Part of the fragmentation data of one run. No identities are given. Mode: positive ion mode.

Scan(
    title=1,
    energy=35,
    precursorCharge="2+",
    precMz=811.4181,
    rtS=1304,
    masses=[665.8339, 666.6540, 679.8554, 680.5610, 722.3741, 736.5823, 737.5283, 788.1098, 1164.5969, 1165.5547],
    heights=[9, 7, 27, 30, 8, 100, 20, 17, 16, 10]
)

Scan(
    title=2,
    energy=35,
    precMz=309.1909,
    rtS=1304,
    masses=[202.0211, 203.0818, 204.0655, 244.0342, 245.0867, 246.0669, 266.9278, 267.9557, 281.0038, 282.1022],
    heights=[17, 19, 17, 25, 95, 55, 29, 26, 100, 72]
)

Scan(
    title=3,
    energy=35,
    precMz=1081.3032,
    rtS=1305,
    masses=[671.6233, 733.2764, 766.1112, 845.9524, 863.3145, 903.2954, 919.2810, 926.3995, 964.5850, 1063.1902],
    heights=[52, 64, 19, 60, 100, 71, 41, 43, 59, 43]
)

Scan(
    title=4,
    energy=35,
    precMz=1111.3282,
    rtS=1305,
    masses=[544.9899, 837.8398, 949.5063, 995.1138, 1022.3953, 1048.8668, 1052.7760, 1053.8888, 1066.7922, 1078.1174],
    heights=[14, 24, 21, 11, 17, 9, 100, 12, 12, 36]
)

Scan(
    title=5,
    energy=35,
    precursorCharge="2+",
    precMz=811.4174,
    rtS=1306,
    masses=[666.1157, 680.1300, 722.6053, 736.5916, 737.5097, 788.0889, 793.6299, 1164.5466, 1165.5637, 1221.5573],
    heights=[10, 45, 11, 100, 11, 16, 8, 14, 10, 7]
)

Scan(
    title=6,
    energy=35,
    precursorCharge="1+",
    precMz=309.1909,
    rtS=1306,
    masses=[202.0047, 203.0571, 204.0292, 244.0209, 245.0383, 246.0266, 266.9981, 268.0193, 280.9862, 281.9767],
    heights=[16, 19, 16, 30, 84, 56, 31, 26, 100, 71]
)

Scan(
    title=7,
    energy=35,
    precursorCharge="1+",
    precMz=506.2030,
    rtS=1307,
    masses=[307.9963, 344.0731, 377.1200, 401.9449, 462.1347, 474.1047, 487.9221, 489.0117, 490.0031, 491.0619],
    heights=[13, 44, 20, 15, 22, 33, 100, 14, 23, 14]
)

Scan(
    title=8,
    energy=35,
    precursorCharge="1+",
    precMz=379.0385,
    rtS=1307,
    masses=[310.0109, 310.9774],
    heights=[34, 100]
)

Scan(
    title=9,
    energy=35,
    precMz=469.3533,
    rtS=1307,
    masses=[336.1115, 363.0980, 387.3452, 388.3203, 419.1861, 423.0342, 437.0832, 451.0831, 453.0010, 454.8481],
    heights=[12, 100, 12, 13, 27, 20, 60, 29, 17, 12]
)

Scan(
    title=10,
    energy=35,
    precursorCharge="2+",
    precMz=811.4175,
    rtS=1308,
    masses=[665.8221, 666.5211, 680.0842, 681.1226, 723.0375, 736.5962, 737.5471, 788.1516, 1164.5945, 1165.5903],
    heights=[8, 9, 47, 8, 7, 100, 16, 18, 15, 10]
)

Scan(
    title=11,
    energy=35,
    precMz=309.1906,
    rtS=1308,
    masses=[202.0806, 203.0992, 204.0760, 244.0884, 245.0620, 246.0681, 266.9841, 267.9729, 281.0265, 281.9597],
    heights=[21, 20, 14, 28, 88, 54, 32, 31, 100, 76]
)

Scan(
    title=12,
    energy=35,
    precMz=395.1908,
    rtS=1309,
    masses=[253.1625, 334.8859, 337.0367, 353.8154, 359.1379, 363.1453, 377.0395, 378.9568, 380.0266, 380.9378],
    heights=[21, 13, 16, 12, 20, 11, 49, 66, 100, 64]
)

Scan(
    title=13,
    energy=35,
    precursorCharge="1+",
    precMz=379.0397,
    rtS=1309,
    masses=[309.9818, 310.9597],
    heights=[32, 100]
)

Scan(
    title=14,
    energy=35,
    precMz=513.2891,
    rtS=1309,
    masses=[188.8153, 424.1069, 431.4944, 449.4766, 460.1912, 466.8510, 469.0492, 471.7641, 495.2798, 498.9493],
    heights=[40, 37, 59, 33, 28, 95, 84, 36, 100, 69]
)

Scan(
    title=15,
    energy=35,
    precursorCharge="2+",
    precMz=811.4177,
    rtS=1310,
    masses=[666.0552, 680.0817, 681.0057, 736.5845, 737.5139, 788.0798, 793.6677, 1065.4387, 1164.5732, 1165.5596],
    heights=[15, 48, 10, 100, 18, 20, 7, 7, 16, 10]
)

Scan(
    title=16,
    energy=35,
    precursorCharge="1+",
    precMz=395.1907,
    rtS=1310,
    masses=[311.0775, 337.1857, 341.2759, 349.6515, 350.9996, 365.4045, 376.9429, 378.9380, 379.9771, 380.9688],
    heights=[14, 31, 14, 15, 20, 19, 64, 96, 100, 55]
)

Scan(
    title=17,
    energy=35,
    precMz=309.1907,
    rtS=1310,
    masses=[202.0163, 203.0537, 244.0262, 245.0429, 246.0617, 266.9811, 268.0065, 281.0214, 282.1017, 291.0966],
    heights=[23, 21, 35, 93, 54, 35, 27, 100, 68, 18]
)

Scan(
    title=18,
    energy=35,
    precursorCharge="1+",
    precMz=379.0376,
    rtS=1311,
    masses=[310.0422, 310.9633],
    heights=[39, 100]
)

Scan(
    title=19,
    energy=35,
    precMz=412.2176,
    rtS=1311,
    masses=[243.0557, 283.1029, 308.8680, 325.0574, 343.9324, 368.0947, 381.2384, 395.9590, 396.9591, 403.1197],
    heights=[61, 36, 15, 38, 22, 19, 24, 43, 100, 19]
)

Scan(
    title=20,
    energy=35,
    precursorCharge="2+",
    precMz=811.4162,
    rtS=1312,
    masses=[666.0599, 679.7967, 680.5255, 722.5860, 736.5706, 737.4644, 787.8637, 788.6103, 1164.5027, 1165.6069],
    heights=[14, 29, 37, 15, 100, 18, 12, 10, 17, 12]
)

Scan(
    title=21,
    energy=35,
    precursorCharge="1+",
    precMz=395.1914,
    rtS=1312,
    masses=[307.1331, 311.1519, 336.7524, 339.3121, 362.3590, 367.0475, 377.0714, 378.9070, 379.9259, 380.8470],
    heights=[11, 29, 19, 12, 10, 12, 24, 93, 100, 51]
)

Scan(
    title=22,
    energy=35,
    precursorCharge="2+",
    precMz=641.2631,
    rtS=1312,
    masses=[468.3128, 542.0042, 609.9329, 614.5825, 618.9385, 623.5824, 624.2703, 632.2965, 710.3648, 814.2149],
    heights=[9, 21, 46, 9, 34, 100, 38, 58, 7, 12]
)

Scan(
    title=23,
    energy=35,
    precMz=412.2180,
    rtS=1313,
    masses=[130.0596, 208.9463, 243.0737, 283.0433, 308.9838, 337.0220, 367.9215, 393.9574, 396.0132, 397.0438],
    heights=[9, 11, 77, 100, 15, 31, 17, 22, 40, 56]
)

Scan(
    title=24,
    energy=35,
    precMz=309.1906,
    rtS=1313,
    masses=[202.0702, 203.0490, 204.0258, 244.0879, 245.0785, 246.1228, 267.0277, 268.0181, 280.9741, 281.9771],
    heights=[17, 18, 16, 28, 73, 42, 28, 23, 100, 64]
)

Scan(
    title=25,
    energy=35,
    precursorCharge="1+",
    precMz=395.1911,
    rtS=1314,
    masses=[310.8788, 337.0234, 339.0933, 359.1814, 367.1687, 368.2746, 377.0389, 379.0199, 379.9730, 381.0518],
    heights=[15, 13, 40, 15, 15, 15, 33, 100, 96, 63]
)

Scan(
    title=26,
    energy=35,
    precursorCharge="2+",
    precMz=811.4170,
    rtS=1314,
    masses=[666.0445, 679.8187, 680.5151, 722.6625, 736.5784, 737.4818, 788.1010, 801.7398, 1164.5844, 1165.5455],
    heights=[12, 23, 29, 14, 100, 18, 22, 8, 17, 10]
)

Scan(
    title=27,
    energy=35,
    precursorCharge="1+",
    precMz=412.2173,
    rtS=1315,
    masses=[130.1398, 170.1353, 209.0153, 243.0423, 283.0530, 337.0894, 343.9760, 395.2062, 396.0678, 397.0414],
    heights=[5, 20, 10, 100, 92, 26, 6, 6, 15, 32]
)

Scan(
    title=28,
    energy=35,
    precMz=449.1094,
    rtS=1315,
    masses=[363.0859, 405.0042],
    heights=[13, 100]
)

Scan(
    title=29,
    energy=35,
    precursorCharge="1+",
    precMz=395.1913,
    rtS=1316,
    masses=[336.9747, 337.8909, 338.9619, 351.8520, 367.0533, 367.8930, 376.9677, 378.8620, 379.9338, 380.9437],
    heights=[27, 12, 21, 10, 10, 15, 36, 100, 74, 43]
)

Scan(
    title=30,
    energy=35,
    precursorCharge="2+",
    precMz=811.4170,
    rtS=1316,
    masses=[665.7754, 666.6505, 680.1124, 681.0898, 722.6495, 736.5653, 737.4968, 788.1019, 1164.4984, 1165.5487],
    heights=[8, 9, 45, 8, 11, 100, 21, 19, 16, 10]
)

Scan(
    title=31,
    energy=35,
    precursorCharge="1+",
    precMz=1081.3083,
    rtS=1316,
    masses=[488.0444, 524.0676, 700.5513, 725.2149, 897.1802, 918.9985, 1027.3459, 1053.7406, 1058.9690, 1063.5964],
    heights=[57, 34, 36, 48, 68, 100, 38, 27, 64, 36]
)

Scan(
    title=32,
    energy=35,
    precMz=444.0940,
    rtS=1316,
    masses=[283.0715, 372.0290, 412.0084],
    heights=[24, 29, 100]
)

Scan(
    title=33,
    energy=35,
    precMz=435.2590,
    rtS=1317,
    masses=[237.2358, 270.9918, 355.1405, 388.9119, 391.2864, 399.0284, 416.1580, 417.2372, 418.9511, 420.1928],
    heights=[34, 31, 29, 86, 53, 28, 32, 100, 35, 29]
)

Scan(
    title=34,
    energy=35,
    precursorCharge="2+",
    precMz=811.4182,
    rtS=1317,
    masses=[666.0950, 679.8558, 680.4792, 722.6610, 736.6021, 737.4955, 788.0986, 1065.4631, 1164.5107, 1165.5062],
    heights=[12, 29, 30, 13, 100, 24, 21, 8, 16, 11]
)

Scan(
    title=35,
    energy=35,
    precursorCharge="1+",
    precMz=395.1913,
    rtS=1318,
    masses=[274.1246, 311.0419, 337.0713, 339.0275, 363.2083, 367.1210, 377.0100, 378.9343, 380.0280, 381.0094],
    heights=[9, 10, 18, 13, 14, 10, 20, 47, 100, 55]
)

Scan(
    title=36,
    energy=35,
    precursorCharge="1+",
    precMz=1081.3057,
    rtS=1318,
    masses=[539.9949, 739.1663, 818.5588, 835.7190, 903.5616, 923.4788, 968.8193, 1020.7577, 1060.7002, 1063.1860],
    heights=[45, 60, 100, 34, 95, 78, 72, 43, 66, 25]
)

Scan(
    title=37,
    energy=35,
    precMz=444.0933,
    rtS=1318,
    masses=[283.0847, 314.8346, 371.9822, 412.0492],
    heights=[26, 4, 31, 100]
)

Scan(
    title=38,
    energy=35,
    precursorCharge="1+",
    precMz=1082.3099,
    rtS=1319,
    masses=[316.1465, 507.2331, 621.1509, 702.8669, 879.2959, 920.2393, 964.4916, 1011.0192, 1054.0837, 1054.9944],
    heights=[22, 9, 15, 9, 26, 13, 9, 15, 100, 9]
)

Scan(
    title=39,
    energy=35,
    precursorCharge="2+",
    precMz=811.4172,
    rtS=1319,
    masses=[665.8301, 680.0989, 681.0073, 722.6232, 736.3053, 736.9198, 737.5722, 788.1324, 1164.5453, 1165.5494],
    heights=[15, 87, 21, 26, 100, 96, 36, 35, 29, 20]
)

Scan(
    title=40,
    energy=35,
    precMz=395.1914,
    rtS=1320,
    masses=[312.0742, 337.1363, 339.1774, 351.1645, 363.1606, 376.6969, 377.3102, 379.0124, 380.0682, 380.9921],
    heights=[23, 22, 26, 14, 20, 24, 38, 65, 100, 25]
)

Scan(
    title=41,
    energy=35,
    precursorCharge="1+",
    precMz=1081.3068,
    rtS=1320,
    masses=[506.9819, 900.1255, 921.4796, 1010.9573, 1021.2397, 1063.5515],
    heights=[100, 58, 66, 61, 81, 64]
)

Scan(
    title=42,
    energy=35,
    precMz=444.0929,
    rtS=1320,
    masses=[283.0125, 372.0243, 412.0171],
    heights=[22, 29, 100]
)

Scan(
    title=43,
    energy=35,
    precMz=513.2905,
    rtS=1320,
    masses=[170.9600, 324.8726, 351.1097, 354.9454, 432.0569, 466.9764, 469.1761, 471.8547, 484.5029, 495.0781],
    heights=[60, 69, 26, 22, 64, 100, 31, 23, 35, 75]
)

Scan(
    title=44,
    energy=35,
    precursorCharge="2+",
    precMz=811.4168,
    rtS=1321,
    masses=[666.4624, 680.1393, 681.0894, 722.7286, 736.5901, 737.5217, 788.1036, 1164.5148, 1165.5450, 1221.5540],
    heights=[9, 45, 7, 13, 100, 21, 17, 14, 10, 6]
)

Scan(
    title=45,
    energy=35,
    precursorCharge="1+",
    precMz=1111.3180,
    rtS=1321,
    masses=[749.0443, 806.2410, 809.5056, 937.4768, 962.2808, 1024.4978, 1032.2188, 1052.5920, 1053.8970, 1092.6687],
    heights=[50, 100, 41, 37, 45, 55, 65, 83, 76, 86]
)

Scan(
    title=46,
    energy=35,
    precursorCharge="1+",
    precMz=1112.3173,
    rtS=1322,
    masses=[625.4546, 787.4490, 906.6774, 949.3931, 1020.1082, 1049.7368, 1053.8409, 1064.2351, 1076.4204, 1094.6895],
    heights=[20, 11, 19, 34, 18, 28, 100, 15, 15, 9]
)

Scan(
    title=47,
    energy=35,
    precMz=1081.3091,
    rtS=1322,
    masses=[326.3330, 383.2372, 486.3513, 504.0629, 783.4441, 897.2393, 918.5491, 919.3669, 964.9448, 1018.5164],
    heights=[25, 46, 21, 24, 33, 61, 100, 20, 23, 28]
)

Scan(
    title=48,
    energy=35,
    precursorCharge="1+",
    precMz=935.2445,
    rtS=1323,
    masses=[362.2711, 575.1783, 579.0906, 599.6253, 735.3859, 804.6328, 851.5970, 896.2363, 899.8506, 916.3563],
    heights=[39, 76, 59, 52, 42, 50, 51, 38, 100, 54]
)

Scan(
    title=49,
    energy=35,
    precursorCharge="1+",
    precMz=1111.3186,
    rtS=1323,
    masses=[570.4393, 754.8527, 981.7789, 1035.6826, 1052.5477, 1065.3771, 1074.6227, 1078.4746, 1079.4116, 1092.5436],
    heights=[70, 28, 31, 69, 34, 26, 17, 31, 17, 100]
)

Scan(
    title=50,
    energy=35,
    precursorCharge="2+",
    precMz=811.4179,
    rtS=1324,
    masses=[666.1235, 680.0916, 681.0143, 736.5790, 737.4828, 788.0938, 801.6651, 1164.5675, 1165.5463, 1221.5396],
    heights=[11, 48, 10, 100, 19, 23, 9, 15, 10, 7]
)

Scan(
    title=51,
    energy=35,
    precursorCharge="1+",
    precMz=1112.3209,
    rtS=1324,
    masses=[495.9898, 571.0251, 626.5020, 719.8787, 907.5607, 949.8416, 1053.8652, 1083.2559, 1094.7129, 1095.5183],
    heights=[51, 86, 69, 92, 59, 100, 93, 45, 93, 52]
)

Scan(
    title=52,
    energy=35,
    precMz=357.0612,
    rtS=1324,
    masses=[325.0601, 339.0459, 341.0885],
    heights=[10, 100, 14]
)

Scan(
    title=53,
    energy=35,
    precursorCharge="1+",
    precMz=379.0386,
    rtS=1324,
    masses=[310.1202, 311.0280],
    heights=[44, 100]
)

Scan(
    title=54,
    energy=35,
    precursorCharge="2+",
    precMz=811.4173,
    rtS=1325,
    masses=[666.0357, 680.1212, 681.0543, 722.6701, 736.6012, 737.4943, 788.0812, 793.5582, 1164.5459, 1165.5737],
    heights=[12, 51, 8, 12, 100, 18, 19, 8, 16, 11]
)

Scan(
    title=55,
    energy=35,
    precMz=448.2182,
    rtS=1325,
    masses=[195.0180, 236.2290, 326.2714, 367.2067, 416.2630, 430.0857, 431.1986, 432.0824, 433.0768, 439.2778],
    heights=[100, 64, 10, 25, 10, 36, 18, 32, 18, 10]
)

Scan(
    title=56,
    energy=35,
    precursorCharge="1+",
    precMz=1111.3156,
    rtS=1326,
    masses=[547.5059, 633.2106, 662.2675, 844.8882, 980.6829, 1008.5494, 1052.8860, 1066.2493, 1092.3521, 1093.3798],
    heights=[31, 32, 24, 51, 50, 93, 100, 51, 34, 40]
)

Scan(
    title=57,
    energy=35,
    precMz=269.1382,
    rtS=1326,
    masses=[205.2007, 227.1949, 228.1109, 233.2298, 240.9675, 250.9746, 252.9370],
    heights=[5, 9, 6, 25, 6, 100, 11]
)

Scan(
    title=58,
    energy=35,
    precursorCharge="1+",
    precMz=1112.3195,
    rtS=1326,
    masses=[563.1879, 684.5797, 726.4844, 854.7235, 950.4677, 1015.0776, 1053.6600, 1054.5743, 1094.4314],
    heights=[32, 61, 57, 100, 30, 90, 76, 63, 51]
)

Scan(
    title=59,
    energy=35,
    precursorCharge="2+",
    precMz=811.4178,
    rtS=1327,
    masses=[666.5466, 680.1244, 681.0757, 722.6235, 736.5836, 737.4069, 787.8160, 788.5518, 1164.5447, 1165.5380],
    heights=[8, 51, 9, 12, 100, 18, 11, 13, 15, 9]
)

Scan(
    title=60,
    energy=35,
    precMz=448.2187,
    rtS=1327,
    masses=[195.1472, 236.1510, 285.1668, 343.6590, 401.8130, 405.1287, 420.2067, 430.0590, 432.0765, 433.0898],
    heights=[100, 37, 10, 10, 17, 9, 9, 32, 18, 26]
)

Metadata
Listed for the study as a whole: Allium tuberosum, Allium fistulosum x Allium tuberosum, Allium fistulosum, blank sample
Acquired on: LTQ-FT (Thermo Fisher Scientific)
Sample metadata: organism: Allium fistulosum; tissue: leaf; cultivar: Nissatonegi
Title: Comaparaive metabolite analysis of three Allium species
